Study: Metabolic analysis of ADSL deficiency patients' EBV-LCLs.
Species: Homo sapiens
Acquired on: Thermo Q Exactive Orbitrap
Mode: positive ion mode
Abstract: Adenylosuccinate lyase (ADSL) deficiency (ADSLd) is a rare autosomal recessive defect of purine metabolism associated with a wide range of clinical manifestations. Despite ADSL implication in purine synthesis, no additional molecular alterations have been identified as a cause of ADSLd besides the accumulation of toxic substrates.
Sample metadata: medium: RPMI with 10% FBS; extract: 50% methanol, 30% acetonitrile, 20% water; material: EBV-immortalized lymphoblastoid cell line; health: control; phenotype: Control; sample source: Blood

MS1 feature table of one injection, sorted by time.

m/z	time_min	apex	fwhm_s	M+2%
162.091	7.38	3.1e5	8	-
98.984	7.38	2.9e5	15	-
162.130	7.38	1.7e5	20	-
90.055	7.38	1.3e5	20	-
150.055	7.38	1.0e5	23	-
183.078	7.38	9.1e4	26	-
102.074	7.40	6.0e5	30	-
248.027	7.40	2.2e5	18	-
212.105	7.40	1.4e5	15	-
169.097	7.40	1.2e5	21	-
191.128	7.40	1.1e5	21	-
200.059	7.42	1.4e5	14	-
232.118	7.42	1.2e5	11	-
254.123	7.42	9.1e4	9	-
231.134	7.42	9.1e4	14	-
167.101	7.44	5.4e5	175	-
249.135	7.44	3.5e5	126	-
134.081	7.44	2.6e5	40	-
207.159	7.44	2.2e5	166	-
74.060	7.44	1.2e5	26	-
237.170	7.44	1.0e5	15	-
141.113	7.46	1.1e6	34	-
81.045	7.46	8.2e5	175	-
122.077	7.46	4.1e5	13	-
166.117	7.46	3.6e5	154	-
122.078	7.46	3.3e5	6	-
100.112	7.46	2.4e5	174	-
272.150	7.46	1.9e5	151	-
383.217	7.46	1.8e5	142	-
95.024	7.46	1.6e5	29	-
122.044	7.46	1.2e5	23	-
103.039	7.46	1.1e5	9	-
101.067	7.46	1.0e5	26	-
115.095	7.46	1.0e5	46	-
248.150	7.46	8.9e4	13	-
145.134	7.46	8.8e4	23	-
162.055	7.48	2.2e5	11	-
177.055	7.48	9.7e4	13	-
173.081	7.48	9.4e4	10	-
175.108	7.48	9.1e4	8	-
162.132	7.50	3.3e5	13	-
162.095	7.50	1.4e5	10	-
256.175	7.50	1.3e5	142	-
251.075	7.50	1.0e5	9	-
242.158	7.50	9.8e4	57	-
162.168	7.52	2.3e5	18	-
162.102	7.52	1.8e5	29	-
139.050	7.52	1.6e5	25	-
240.171	7.52	1.2e5	6	-
142.123	7.52	1.0e5	11	-
401.248	7.52	8.6e4	18	-
163.110	7.54	4.2e5	24	-
102.091	7.54	3.8e5	38	-
144.066	7.54	1.3e5	8	-
112.051	7.54	1.2e5	9	-
439.382	7.54	1.0e5	15	-
208.108	7.57	2.5e5	112	-
191.081	7.57	1.2e5	28	-
89.071	7.59	1.2e5	23	-
211.144	7.59	9.7e4	10	-
181.122	7.59	9.4e4	29	-
117.091	7.59	9.1e4	39	-
162.136	7.61	2.4e5	23	-
132.066	7.61	2.1e5	30	-
350.326	7.61	1.9e5	130	-
162.126	7.61	1.9e5	18	-
229.141	7.61	1.3e5	11	-
320.243	7.61	1.2e5	23	-
162.170	7.63	2.5e5	20	-
162.087	7.63	1.6e5	13	-
224.997	7.63	9.6e4	9	-
338.161	7.63	9.1e4	47	-
98.984	7.65	3.1e5	13	-
139.050	7.65	1.7e5	9	-
203.015	7.65	1.5e5	19	-
183.113	7.65	8.6e4	14	-
144.066	7.67	1.2e5	38	-
101.074	7.67	8.5e4	18	-
162.137	7.69	2.1e5	6	-
146.111	7.69	1.7e5	13	-
149.117	7.69	1.4e5	5	-
172.169	7.71	1.1e5	11	-
279.101	7.71	1.0e5	14	-
358.050	7.71	8.9e4	69	-
257.149	7.73	2.4e5	171	-
208.128	7.73	1.9e5	139	-
170.118	7.73	1.3e5	97	-
161.092	7.75	2.9e5	32	-
98.984	7.75	2.6e5	9	-
107.060	7.75	9.6e4	37	-
120.102	7.78	1.9e5	28	-
286.201	7.78	8.5e4	90	-
191.093	7.80	2.0e5	98	-
151.032	7.80	1.7e5	140	-
179.128	7.80	1.0e5	40	-
254.139	7.80	1.0e5	73	-
140.071	7.80	1.0e5	15	-
163.123	7.80	9.1e4	14	-
139.050	7.82	1.9e5	15	-
290.161	7.82	1.1e5	107	-
239.089	7.82	1.1e5	88	-
125.090	7.84	6.9e5	35	-
146.122	7.84	1.6e5	18	-
268.154	7.84	1.1e5	20	-
87.044	7.84	9.2e4	54	-
335.157	7.86	1.6e5	87	-
146.125	7.86	1.0e5	21	-
146.101	7.86	9.8e4	9	-
148.122	7.88	1.4e5	19	-
147.022	7.90	1.5e5	19	-
210.170	7.90	1.2e5	14	-
365.207	7.90	9.5e4	14	-
203.139	7.92	1.3e5	30	-
251.175	7.92	1.2e5	8	-
102.068	7.92	1.1e5	98	-
146.099	7.92	1.1e5	18	-
148.124	7.92	9.6e4	19	-
255.101	7.96	8.0e5	23	-
332.186	7.99	3.1e5	168	-
200.201	7.99	9.6e4	93	-
188.027	7.99	9.5e4	62	-
142.117	7.99	9.1e4	21	-
277.083	7.99	8.7e4	26	-
405.200	8.01	4.3e5	126	-
145.097	8.01	3.2e5	120	-
264.159	8.01	9.2e4	87	-
140.070	8.01	9.0e4	6	-
168.102	8.01	8.9e4	6	-
128.082	8.01	8.6e4	32	-
210.017	8.03	2.6e5	20	-
167.082	8.03	1.6e5	43	-
102.055	8.03	1.5e5	34	-
262.144	8.03	8.6e4	37	-
188.035	8.05	9.1e5	19	-
149.027	8.05	4.6e5	19	-
273.167	8.05	2.7e5	18	-
370.234	8.05	8.9e4	18	-
217.118	8.07	9.7e4	111	-
400.244	8.09	3.7e5	176	-
271.166	8.09	1.9e5	155	-
204.123	8.09	1.7e5	23	-
250.010	8.09	1.5e5	18	-
98.071	8.09	1.4e5	15	-
342.202	8.09	1.3e5	24	-
337.177	8.09	9.8e4	58	-
102.128	8.11	4.8e5	40	-
140.011	8.11	2.6e5	161	-
332.999	8.11	1.5e5	107	-
149.023	8.13	2.8e5	201	-
231.143	8.13	1.0e5	84	-
212.109	8.13	9.7e4	11	-
183.102	8.13	9.5e4	43	-
98.984	8.15	3.0e5	10	-
247.079	8.15	2.3e5	19	-
171.120	8.15	9.5e4	18	-
140.071	8.15	9.0e4	9	-
158.097	8.17	8.9e4	14	-
190.098	8.20	3.5e5	156	-
156.102	8.20	1.9e5	35	-
139.050	8.20	1.8e5	32	-
201.087	8.20	1.6e5	28	-
141.114	8.22	1.1e6	29	-
247.129	8.22	1.6e5	28	-
198.112	8.22	1.4e5	101	-
212.063	8.22	1.2e5	8	-
98.984	8.24	3.0e5	6	-
172.120	8.24	2.5e5	6	-
298.097	8.26	1.3e5	91	-
269.040	8.28	2.6e5	20	-
225.123	8.28	1.2e5	72	-
313.004	8.28	1.1e5	18	-
291.021	8.30	2.7e5	15	-
131.082	8.30	8.9e4	73	-
248.061	8.32	1.2e5	19	-
140.071	8.32	8.7e4	15	-
197.090	8.34	3.8e5	20	-
88.076	8.36	9.5e5	13	-
343.234	8.36	1.8e5	24	-
112.076	8.36	1.2e5	51	-
786.164	8.39	1.3e5	22	-
243.134	8.39	8.6e4	48	-
132.066	8.41	3.5e5	18	-
98.984	8.41	3.2e5	20	-
228.123	8.41	1.5e5	145	-
234.134	8.43	3.2e5	176	-
252.997	8.47	2.6e5	173	-
196.097	8.47	9.3e4	106	-
235.154	8.49	1.1e5	43	-
309.204	8.49	9.8e4	29	-
153.066	8.49	9.6e4	34	-
105.042	8.51	3.5e5	107	-
86.096	8.51	2.9e5	5	-
273.167	8.51	2.1e5	9	-
103.087	8.51	1.3e5	63	-
113.071	8.51	1.1e5	27	-
228.269	8.53	1.1e5	34	-
275.135	8.53	1.0e5	20	-
296.918	8.53	9.8e4	49	-
150.055	8.53	8.8e4	18	-
274.910	8.55	1.6e5	47	-
344.091	8.55	1.2e5	16	-
194.129	8.55	9.2e4	10	-
206.114	8.58	3.2e5	16	-
276.196	8.58	2.2e5	149	-
139.050	8.58	1.8e5	6	-
226.068	8.58	1.3e5	93	-
140.071	8.58	1.1e5	9	-
362.023	8.58	9.4e4	28	-
234.918	8.60	3.5e5	80	-
159.076	8.60	2.7e5	18	-
288.225	8.60	1.7e5	71	-
117.066	8.60	1.5e5	54	-
152.071	8.60	1.4e5	108	-
284.134	8.60	9.5e4	27	-
172.133	8.60	8.7e4	71	-
180.087	8.62	3.0e5	20	-
360.047	8.64	1.1e5	77	-
180.159	8.66	1.1e5	93	-
212.033	8.66	9.9e4	52	-
187.999	8.66	8.7e4	32	-
136.062	8.68	6.1e5	164	-
90.055	8.68	2.9e5	16	-
259.092	8.68	1.3e5	19	-
192.087	8.68	1.1e5	24	-
228.084	8.68	9.7e4	27	-
133.061	8.68	8.6e4	18	-
233.915	8.70	4.5e5	168	-
111.067	8.70	3.4e5	151	-
139.050	8.70	1.9e5	6	-
216.123	8.70	1.2e5	121	-
197.117	8.70	1.1e5	38	-
212.077	8.70	8.5e4	22	-
185.056	8.72	2.2e5	15	-
296.052	8.72	1.4e5	68	-
256.059	8.72	1.3e5	57	-
476.306	8.72	1.3e5	81	-
245.063	8.72	1.0e5	13	-
202.922	8.72	9.3e4	32	-
178.107	8.72	9.0e4	39	-
204.123	8.74	2.6e5	5	-
70.065	8.74	1.5e5	9	-
171.120	8.74	1.0e5	34	-
328.160	8.74	9.8e4	40	-
115.075	8.74	8.9e4	56	-
98.984	8.76	2.5e5	19	-
240.108	8.76	2.1e5	16	-
406.203	8.76	1.2e5	51	-
212.112	8.76	8.9e4	37	-
120.066	8.79	6.8e5	5	-
168.946	8.79	3.2e5	91	-
263.074	8.79	2.4e5	34	-
139.050	8.79	1.6e5	15	-
246.134	8.79	1.1e5	95	-
88.076	8.81	9.8e5	9	-
188.092	8.85	2.0e5	137	-
203.053	8.85	1.3e5	29	-
171.105	8.87	1.1e5	97	-
283.175	8.87	9.8e4	78	-
262.129	8.87	8.6e4	20	-
158.154	8.89	9.9e5	35	-
195.080	8.91	1.1e5	11	-
171.120	8.91	9.9e4	13	-
219.098	8.91	9.2e4	16	-
269.994	8.93	1.6e5	14	-
184.097	8.93	1.1e5	97	-
218.110	8.93	9.7e4	11	-
112.039	8.93	9.4e4	18	-
158.173	8.93	9.4e4	19	-
269.111	8.93	9.1e4	11	-
100.039	8.93	9.0e4	32	-
226.107	8.93	8.9e4	18	-
212.065	8.95	2.1e5	11	-
430.071	8.95	1.2e5	80	-
141.066	8.95	1.2e5	107	-
204.022	8.95	1.2e5	15	-
159.996	8.95	1.1e5	10	-
212.123	8.95	9.8e4	15	-
168.077	8.98	2.3e5	20	-
156.138	8.98	1.5e5	155	-
210.113	8.98	8.6e4	81	-
305.070	9.00	2.8e5	10	-
212.078	9.00	1.1e5	8	-
74.060	9.02	1.0e6	9	-
164.029	9.02	8.8e5	13	-
375.117	9.02	3.2e5	11	-
316.162	9.02	1.1e5	34	-
358.197	9.02	9.8e4	6	-
158.118	9.02	9.3e4	88	-
385.129	9.04	6.9e5	16	-
194.118	9.04	3.9e5	162	-
191.111	9.04	3.4e5	111	-
311.026	9.04	2.9e5	10	-
98.984	9.04	2.8e5	13	-
134.081	9.04	2.4e5	40	-
186.113	9.04	1.3e5	33	-
89.079	9.04	9.7e4	21	-
128.107	9.04	9.3e4	31	-
236.073	9.06	8.5e5	24	-
105.074	9.06	5.0e5	151	-
258.110	9.06	3.5e5	18	-
204.087	9.06	2.2e5	43	-
212.080	9.06	1.8e5	30	-
331.153	9.06	1.3e5	14	-
212.180	9.06	1.3e5	43	-
211.108	9.06	1.2e5	19	-
448.063	9.06	1.2e5	5	-
432.068	9.06	1.2e5	29	-
212.112	9.06	1.1e5	9	-
447.160	9.06	1.1e5	16	-
401.195	9.06	1.0e5	11	-
105.954	9.06	1.0e5	25	-
596.216	9.06	9.9e4	20	-
97.076	9.06	9.6e4	20	-
74.060	9.08	1.1e6	9	-
275.103	9.08	6.9e5	43	-
161.092	9.08	4.0e5	18	-
129.066	9.08	3.8e5	26	-
310.113	9.08	2.4e5	18	-
274.092	9.08	2.0e5	15	-
139.050	9.08	1.7e5	33	-
101.060	9.08	1.6e5	9	-
380.112	9.08	1.4e5	16	-
244.079	9.08	1.3e5	38	-
199.108	9.08	1.2e5	24	-
231.098	9.08	1.1e5	18	-
446.066	9.08	1.1e5	10	-
212.178	9.08	1.0e5	18	-
140.068	9.08	9.7e4	13	-
121.063	9.08	9.3e4	11	-
193.095	9.10	4.5e5	30	-
167.082	9.10	1.5e5	62	-
292.103	9.10	1.4e5	15	-
458.022	9.10	1.3e5	6	-
98.060	9.10	1.2e5	18	-
120.069	9.10	1.2e5	15	-
109.076	9.10	1.1e5	120	-
171.120	9.10	1.1e5	13	-
232.041	9.10	1.1e5	24	-
406.132	9.10	1.1e5	10	-
316.982	9.12	3.2e5	10	-
441.997	9.12	2.1e5	10	-
463.979	9.12	1.3e5	13	-
780.634	9.12	1.1e5	26	-
168.102	9.12	9.3e4	30	-
528.070	9.14	9.5e4	5	-
588.993	9.14	9.3e4	8	-
115.095	9.14	9.0e4	15	-
295.000	9.16	2.8e5	21	-
245.080	9.16	2.5e5	14	-
233.063	9.16	1.9e5	13	-
236.081	9.16	1.4e5	18	-
244.118	9.16	1.3e5	103	-
84.044	9.16	1.3e5	18	-
402.128	9.16	1.1e5	10	-
229.118	9.19	2.4e5	76	-
202.107	9.19	1.7e5	136	-
168.066	9.19	1.1e5	57	-
200.128	9.19	1.1e5	30	-
246.022	9.19	9.7e4	14	-
225.148	9.19	9.6e4	20	-
138.091	9.19	9.3e4	8	-
130.123	9.19	9.0e4	18	-
288.253	9.19	8.5e4	14	-
212.109	9.21	1.8e5	34	-
130.050	9.21	1.4e5	31	-
143.049	9.23	1.0e6	9	-
315.158	9.23	7.4e5	39	-
398.033	9.23	5.5e5	16	-
108.011	9.23	4.0e5	15	-
420.015	9.23	3.2e5	19	-
359.092	9.23	2.8e5	18	-
215.094	9.23	2.8e5	31	-
198.124	9.23	2.5e5	26	-
178.071	9.23	2.1e5	20	-
150.000	9.23	1.2e5	14	-
692.025	9.23	1.1e5	11	-
226.107	9.23	1.1e5	11	-
146.092	9.23	1.0e5	15	-
237.123	9.23	1.0e5	18	-
330.008	9.25	4.8e5	199	-
484.106	9.25	3.9e5	13	-
570.179	9.25	2.8e5	15	-
423.183	9.25	2.3e5	31	-
186.076	9.25	2.1e5	137	-
773.077	9.25	2.1e5	13	-
273.018	9.25	1.8e5	15	-
648.061	9.25	1.4e5	10	-
501.065	9.25	1.3e5	8	-
795.057	9.25	1.1e5	14	-
210.113	9.25	8.9e4	9	-
523.048	9.27	4.1e5	15	-
127.021	9.27	3.5e5	15	-
98.984	9.27	2.6e5	10	-
126.015	9.27	1.1e5	15	-
126.060	9.27	1.0e5	6	-
102.068	9.27	9.2e4	21	-
126.026	9.29	3.1e5	15	-
126.017	9.29	2.9e5	13	-
376.051	9.29	2.3e5	11	-
126.008	9.29	2.3e5	10	-
